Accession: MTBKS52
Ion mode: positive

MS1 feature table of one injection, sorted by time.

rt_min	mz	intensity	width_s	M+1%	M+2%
3.44	102.093	1.8e1	12	-	-
3.45	158.967	5.0e1	5	-	-
3.45	155.005	2.6e1	6	-	-
3.45	423.223	1.7e1	2	-	-
3.45	259.116	1.0e1	6	-	-
3.45	474.258	8.1e0	4	-	-
3.46	114.971	1.0e1	6	-	-
3.46	115.964	1.0e1	8	-	-
3.48	128.958	2.8e1	4	-	-
3.48	186.964	2.1e1	3	-	-
3.49	583.175	4.3e1	4	-	-
3.50	584.168	2.3e1	3	-	-
3.50	344.187	1.4e1	3	-	-
3.51	113.968	5.4e1	34	-	-
3.52	433.234	3.2e1	3	-	-
3.52	155.010	2.2e1	5	-	-
3.52	111.023	2.1e1	4	-	-
3.53	130.972	3.0e1	20	-	-
3.53	417.230	1.9e1	2	-	-
3.53	300.203	1.9e1	3	-	-
3.54	111.980	8.1e0	6	-	-
3.55	127.078	4.6e1	3	-	-
3.55	116.073	1.3e1	7	-	-
3.57	438.191	2.8e1	5	-	-
3.58	186.966	1.4e1	6	-	-
3.58	185.987	1.2e1	5	-	-
3.58	654.154	1.1e1	3	-	-
3.59	603.136	2.7e1	4	-	-
3.59	635.080	2.5e1	3	-	-
3.59	619.111	1.7e1	3	-	-
3.60	693.085	4.1e1	4	-	-
3.60	597.150	2.6e1	3	-	-
3.60	582.400	1.7e1	5	-	-
3.61	130.972	1.7e1	2	-	-
3.62	609.144	1.7e1	4	-	-
3.64	177.061	4.7e1	4	-	-
3.64	128.957	2.9e1	3	-	-
3.65	155.006	2.0e1	10	-	-
3.66	467.127	3.3e1	4	-	-
3.68	293.118	3.2e1	3	-	-
3.69	147.047	4.9e1	3	-	-
3.69	302.220	8.1e0	3	-	-
3.70	401.172	4.1e1	3	-	-
3.70	110.020	1.1e1	9	-	-
3.70	148.059	8.9e0	5	-	-
3.70	317.222	2.3e1	3	-	-
3.71	128.960	2.2e1	4	-	-
3.71	457.135	1.2e1	4	-	-
3.72	130.971	2.8e1	5	-	-
3.74	186.962	1.9e1	5	-	-
3.74	100.510	9.1e0	3	-	-
3.75	420.263	3.3e1	4	-	-
3.75	728.220	2.5e1	5	-	-
3.75	201.016	1.0e1	4	-	-
3.75	111.024	1.9e1	13	-	-
3.76	406.171	4.5e1	4	-	-
3.76	102.096	1.7e1	7	-	-
3.76	263.144	1.6e1	4	-	-
3.77	452.177	5.3e1	3	-	-
3.79	1794.385	4.4e1	3	-	-
3.79	1774.446	3.2e1	3	-	-
3.79	1797.369	2.5e1	4	-	-
3.79	1175.283	1.8e1	3	-	-
3.79	1755.475	1.5e1	2	-	-
3.79	1247.216	1.5e1	4	-	-
3.79	676.109	1.3e1	4	-	-
3.79	339.554	8.7e0	3	-	-
3.80	585.772	2.6e1	4	-	-
3.80	338.560	2.1e1	3	-	-
3.81	681.086	4.5e1	3	-	-
3.81	1185.294	2.1e1	4	-	-
3.81	925.152	8.1e0	3	-	-
3.81	680.071	4.7e1	4	-	-
3.81	128.958	1.4e1	3	-	-
3.82	110.024	8.0e0	3	-	-
3.83	130.972	2.0e1	5	-	-
3.84	619.114	2.8e1	5	40	-
3.84	728.216	2.7e1	3	-	-
3.86	408.179	3.1e1	5	-	-
3.86	102.093	2.3e1	16	-	-
3.86	634.566	1.1e1	2	-	-
3.87	1726.447	5.3e1	2	-	-
3.87	600.111	4.2e1	3	-	-
3.87	1763.377	2.0e1	2	-	-
3.88	302.216	2.1e1	4	-	-
3.88	571.198	1.0e1	4	-	-
3.89	593.130	1.9e1	3	-	-
3.90	723.095	3.3e1	2	-	-
3.90	445.124	2.4e1	2	-	-
3.91	486.264	3.1e1	4	-	-
3.91	1177.320	1.0e1	5	-	-
3.91	110.022	9.1e0	5	-	-
3.92	667.120	5.6e1	3	-	-
3.92	463.188	3.9e1	3	-	-
3.92	1229.223	3.5e1	2	-	-
3.92	757.204	2.5e1	2	-	-
3.92	385.143	2.0e1	2	-	-
3.92	627.160	5.1e1	3	-	-
3.92	1833.485	2.7e1	2	-	-
3.93	644.154	4.7e1	5	-	-
3.93	634.150	2.4e1	3	-	-
3.93	651.143	9.7e0	3	-	-
3.94	615.151	3.1e1	2	-	-
3.94	653.213	2.2e1	3	-	-
3.94	630.125	1.0e1	4	-	-
3.96	128.957	2.8e1	9	-	-
3.97	640.274	5.0e1	5	-	-
3.97	155.004	2.3e1	6	-	-
3.98	111.023	2.9e1	5	-	-
3.98	102.099	1.9e1	8	-	-
3.99	112.020	8.2e0	3	-	-
4.00	113.969	4.1e1	8	-	-
4.00	130.972	2.9e1	5	-	-
4.01	102.094	2.0e1	8	-	-
4.03	112.023	7.9e0	3	-	-
4.03	416.243	2.6e1	3	-	-
4.03	403.269	1.6e1	5	-	-
4.04	432.260	1.7e1	5	-	-
4.05	1151.292	4.1e1	5	-	-
4.05	1185.238	4.0e1	5	-	-
4.06	1746.378	5.7e1	2	112	92
4.06	592.623	2.7e1	4	-	-
4.08	591.627	4.1e1	5	-	-
4.08	565.399	3.9e1	3	-	-
4.08	1153.283	2.1e1	3	-	-
4.09	592.124	4.9e1	4	-	-
4.09	581.153	4.1e1	4	-	-
4.09	709.064	1.1e1	3	-	-
4.12	431.107	5.2e1	3	-	-
4.12	1066.175	3.1e1	4	-	-
4.12	111.024	2.0e1	7	-	-
4.12	582.176	1.4e1	3	-	-
4.14	620.081	1.7e1	6	-	-
4.14	901.157	1.1e1	4	-	-
4.15	1151.286	4.3e1	5	-	-
4.15	1153.289	2.3e1	5	-	-
4.15	643.290	2.0e1	3	-	-
4.16	664.085	5.7e1	13	-	-
4.16	1747.374	4.9e1	4	-	-
4.16	591.615	3.3e1	6	-	-
4.16	593.614	2.1e1	4	-	-
4.16	589.606	1.0e1	4	-	-
4.17	1131.336	4.7e1	4	-	-
4.17	619.087	4.2e1	6	-	-
4.17	1746.398	3.4e1	3	-	-
4.17	330.549	2.8e1	5	-	-
4.17	529.128	2.2e1	6	-	-
4.17	1186.229	1.9e1	4	-	-
4.17	900.645	1.4e1	5	-	-
4.17	584.628	9.1e0	6	-	-
4.18	659.102	2.2e1	4	-	-
4.18	708.067	1.9e1	5	-	-
4.19	158.970	3.5e1	7	-	-
4.19	566.997	2.7e1	5	-	-
4.19	330.557	2.2e1	5	-	-
4.19	582.166	1.2e1	4	-	-
4.19	159.110	2.7e1	3	-	-
4.19	666.093	1.9e1	5	-	-
4.20	757.229	5.1e1	3	-	-
4.20	128.957	2.3e1	10	-	-
4.21	577.165	3.3e1	3	-	-
4.21	634.242	3.2e1	4	-	-
4.21	1189.335	1.1e1	2	-	-
4.24	158.966	4.1e1	12	-	-
4.24	301.168	3.5e1	3	-	-
4.24	495.119	1.9e1	3	-	-
4.24	110.021	9.1e0	8	-	-
4.25	130.974	1.8e1	4	-	-
4.25	593.152	2.9e1	2	-	-
4.25	449.116	2.6e1	4	-	-
4.25	185.991	1.1e1	7	-	-
4.27	594.185	2.8e1	3	-	-
4.28	595.421	3.5e1	5	-	-
4.28	1246.250	2.9e1	3	-	-
4.29	1836.417	4.7e1	3	-	-
4.29	1839.466	2.3e1	3	-	-
4.29	1807.459	1.0e1	3	-	-
4.30	552.325	3.0e1	2	-	-
4.30	1248.264	1.0e1	3	-	-
4.30	694.088	1.5e1	4	-	-
4.30	602.705	9.1e0	4	-	-
4.33	128.956	2.2e1	9	-	-
4.35	130.971	2.7e1	6	-	-
4.35	102.094	2.1e1	9	-	-
4.36	593.165	3.3e1	8	-	-
4.36	799.462	1.1e1	3	-	-
4.36	111.023	2.6e1	12	-	-
4.36	608.967	2.3e1	4	-	-
4.36	201.015	1.8e1	5	-	-
4.37	516.044	2.3e1	4	-	-
4.37	568.182	8.1e0	5	-	-
4.38	426.036	5.4e1	3	-	-
4.38	799.139	4.7e1	3	-	-
4.38	373.119	2.7e1	2	-	-
4.39	365.156	3.2e1	3	-	-
4.41	1382.383	1.3e1	4	-	-
4.41	842.111	1.0e1	5	-	-
4.41	1873.508	4.1e1	3	-	-
4.41	1305.285	3.8e1	3	-	-
4.41	663.139	2.7e1	4	54	-
4.42	680.099	3.6e1	3	-	-
4.42	1927.457	2.8e1	3	-	-
4.43	624.683	3.6e1	4	-	-
4.43	465.130	1.6e1	6	-	-
4.43	720.107	1.3e1	3	-	-
4.43	658.194	1.1e1	4	-	-
4.44	373.251	3.6e1	4	-	-
4.45	102.097	1.8e1	10	-	-
4.46	609.193	4.2e1	3	-	-
4.46	468.243	3.9e1	3	-	-
4.46	130.971	3.2e1	12	-	-
4.48	737.411	4.4e1	4	-	-
4.48	115.973	7.9e0	6	-	-
4.49	158.012	1.3e1	3	-	-
4.50	593.146	3.8e1	5	-	-
4.51	771.220	4.6e1	4	-	-
4.51	158.007	1.2e1	7	-	-
4.52	113.968	5.4e1	17	-	-
4.52	127.044	1.9e1	3	-	-
4.52	111.019	2.8e1	4	-	-
4.53	566.166	4.2e1	8	48	-
4.53	201.127	1.8e1	3	-	-
4.53	186.961	1.7e1	4	-	-
4.53	603.801	1.2e1	5	-	-
4.53	100.511	8.1e0	10	-	-
4.54	158.966	4.8e1	17	-	-
4.54	182.988	1.6e1	5	-	-
4.55	111.990	1.2e1	6	-	-
4.55	115.968	1.0e1	3	-	-
4.56	415.116	4.2e1	2	-	-
4.57	758.196	4.6e1	3	-	-
4.57	787.206	3.9e1	4	-	-
4.58	788.232	3.2e1	4	-	-
4.60	201.017	1.4e1	5	-	-
4.60	598.171	1.1e1	3	-	-
4.61	285.183	2.9e1	3	-	-
4.61	535.163	1.8e1	3	-	-
4.61	110.021	1.3e1	10	-	-
4.61	449.108	1.2e1	3	-	-
4.61	158.005	1.0e1	4	-	-
4.61	429.222	8.1e0	3	-	-
4.62	107.074	2.3e1	5	-	-
4.62	612.181	1.9e1	4	-	-
4.63	583.168	1.4e1	3	-	-
4.63	578.160	4.1e1	5	-	-
4.63	482.239	1.6e1	5	-	-
4.64	158.968	4.4e1	5	-	-
4.64	358.153	3.1e1	3	-	-
4.64	102.094	2.2e1	5	-	-
4.64	115.966	1.1e1	4	-	-
4.65	520.200	4.8e1	3	-	-
4.65	193.091	4.6e1	3	-	-
4.66	597.176	2.5e1	8	-	-
4.67	787.216	5.0e1	3	-	-
4.67	130.973	2.8e1	11	-	-
4.68	289.994	3.2e1	4	-	-
4.68	375.007	2.2e1	3	-	-
4.69	158.003	1.1e1	3	-	-
4.70	331.160	3.7e1	3	-	-
4.70	263.096	2.4e1	2	-	-
4.70	947.194	1.7e1	3	-	-
4.71	112.022	1.4e1	17	-	-
4.72	155.006	2.4e1	5	-	-
4.74	736.406	2.2e1	4	-	-
4.74	128.956	3.4e1	16	-	-
4.74	115.963	9.6e0	6	-	-
4.75	832.229	1.6e1	4	-	-
4.76	344.262	3.7e1	4	-	-
4.77	111.023	3.1e1	19	-	-
4.78	520.093	4.8e1	3	-	-
4.79	113.970	5.4e1	6	-	-
4.79	158.966	5.9e1	6	-	-
4.79	111.986	1.1e1	9	-	-
4.80	579.176	2.6e1	3	-	-
4.80	102.096	2.4e1	30	-	-
4.81	758.027	2.8e1	4	-	-
4.81	110.019	1.6e1	6	-	-
4.81	185.987	1.4e1	11	-	-
4.82	758.690	2.1e1	3	-	-
4.84	334.992	2.4e1	3	-	-
4.84	761.385	8.1e0	5	-	-
4.85	855.149	2.9e1	3	-	-
4.85	763.196	2.4e1	4	-	-
4.85	797.122	1.4e1	3	-	-
4.85	795.142	3.3e1	5	-	-
4.85	195.070	2.0e1	3	-	-
4.85	810.157	1.6e1	3	-	-
4.85	857.165	9.0e0	4	-	-
4.86	495.151	3.9e1	3	-	-
4.86	772.982	3.1e1	4	-	-
4.86	813.186	1.9e1	3	-	-
4.86	678.104	1.7e1	4	-	-
4.86	742.479	1.5e1	3	-	-
4.87	775.248	5.8e1	5	-	-
4.87	211.138	3.3e1	4	-	-
4.87	648.093	2.9e1	3	-	-
4.87	783.162	1.8e1	4	-	-
4.87	1625.357	1.3e1	3	-	-
4.88	1541.435	4.6e1	3	87	-
4.88	793.204	4.3e1	5	-	-
4.88	1595.345	3.5e1	3	-	-
4.88	785.192	2.3e1	4	-	-
4.90	158.968	4.9e1	5	-	-
4.90	729.693	1.3e1	4	-	-
4.91	625.192	3.4e1	5	-	-
4.92	301.080	5.6e1	2	-	-
4.92	549.155	1.4e1	4	-	-
4.93	111.025	3.1e1	7	-	-
4.93	366.208	2.6e1	4	-	-
4.94	182.988	1.7e1	3	-	-
4.95	128.956	3.0e1	7	-	-
4.96	355.125	3.4e1	4	-	-
4.96	581.170	4.8e1	5	-	-
4.97	155.003	2.4e1	7	-	-
4.98	186.963	2.9e1	4	-	-
4.98	495.266	8.1e0	3	-	-
4.99	169.984	1.3e1	10	-	-
5.01	301.173	4.7e1	3	-	-
5.01	128.957	3.3e1	6	-	-
5.01	772.219	3.2e1	3	-	-
5.01	803.228	2.1e1	3	-	-
5.01	127.042	9.1e0	6	-	-
5.01	100.512	8.1e0	14	-	-
5.02	535.116	4.0e1	4	-	-
5.02	819.738	1.6e1	4	-	-
5.03	569.825	5.2e1	3	-	-
5.03	701.180	5.1e1	3	45	-
5.03	112.021	1.5e1	5	-	-
5.04	113.969	5.1e1	16	-	-
5.04	110.020	9.1e0	5	-	-
5.05	655.196	2.5e1	3	-	-
5.05	677.294	9.1e0	4	-	-
5.06	182.991	1.2e1	5	-	-
5.07	596.187	5.2e1	4	34	-
5.08	114.976	9.5e0	5	-	-
5.09	510.135	3.1e1	2	-	-
5.10	463.173	4.6e1	4	-	-
5.10	833.227	1.6e1	2	-	-
5.10	607.187	1.0e1	5	-	-
5.11	425.202	4.9e1	2	-	-
5.11	127.045	4.8e1	4	-	-
5.11	479.126	2.8e1	4	-	-
5.12	581.181	1.4e1	3	-	-
5.12	158.006	1.1e1	6	-	-
5.13	804.194	1.0e1	4	-	-
5.14	111.022	3.6e1	27	-	-
5.14	169.985	1.1e1	4	-	-
5.17	130.971	3.0e1	30	-	-
5.17	128.955	2.9e1	10	-	-
5.17	588.322	2.8e1	4	-	-
5.18	128.960	2.5e1	4	-	-
5.18	186.968	2.0e1	8	-	-
5.18	283.159	5.1e1	4	-	-
5.18	609.193	2.4e1	3	-	-
5.18	547.217	9.1e0	3	-	-
5.19	477.293	5.8e1	3	-	-
5.19	503.205	5.6e1	3	-	-
5.19	186.960	2.1e1	10	-	-
5.20	100.513	1.0e1	7	-	-
5.20	115.970	9.8e0	11	-	-
5.21	449.112	2.5e1	3	-	-
5.21	110.022	1.6e1	3	-	-
5.22	105.035	1.7e1	4	-	-
5.23	123.047	2.1e1	3	-	-
5.23	185.990	1.5e1	3	-	-
5.23	102.096	2.6e1	24	-	-
5.23	111.984	1.3e1	8	-	-
5.24	943.479	8.1e0	4	-	-
5.29	1531.303	5.8e1	2	-	-
5.29	1041.186	3.3e1	3	-	-
5.29	633.104	2.6e1	5	-	-
5.29	757.200	2.0e1	2	-	-
5.29	636.060	1.8e1	5	-	-
5.29	592.063	4.8e1	3	-	-
5.29	1478.388	2.1e1	4	-	-
5.29	1500.319	1.6e1	4	-	-
5.29	330.080	1.5e1	5	-	-
5.29	541.123	1.2e1	5	-	-
5.29	1971.511	1.1e1	3	-	-
5.31	525.138	4.5e1	5	-	-
5.31	1010.219	1.4e1	3	-	-
5.32	214.185	5.7e1	5	-	-
5.32	507.116	5.6e1	3	-	-
5.33	787.212	3.2e1	4	-	-
5.34	112.017	1.9e1	15	-	-
5.34	788.239	1.0e1	4	-	-
5.34	730.202	9.1e0	4	-	-
5.35	111.025	3.7e1	13	-	-
5.35	993.289	2.4e1	3	-	-
5.36	838.231	1.2e1	4	-	-
5.38	727.209	1.9e1	4	-	-
5.40	835.274	4.8e1	4	-	-
5.40	867.296	1.4e1	5	-	-
5.40	139.973	8.1e0	6	-	-
5.41	845.206	4.5e1	4	-	-
5.41	347.086	1.5e1	3	-	-
5.41	145.932	8.3e0	7	-	-
5.42	130.972	3.4e1	3	-	-
5.43	149.027	1.4e1	3	-	-
5.45	492.138	2.0e1	5	-	-
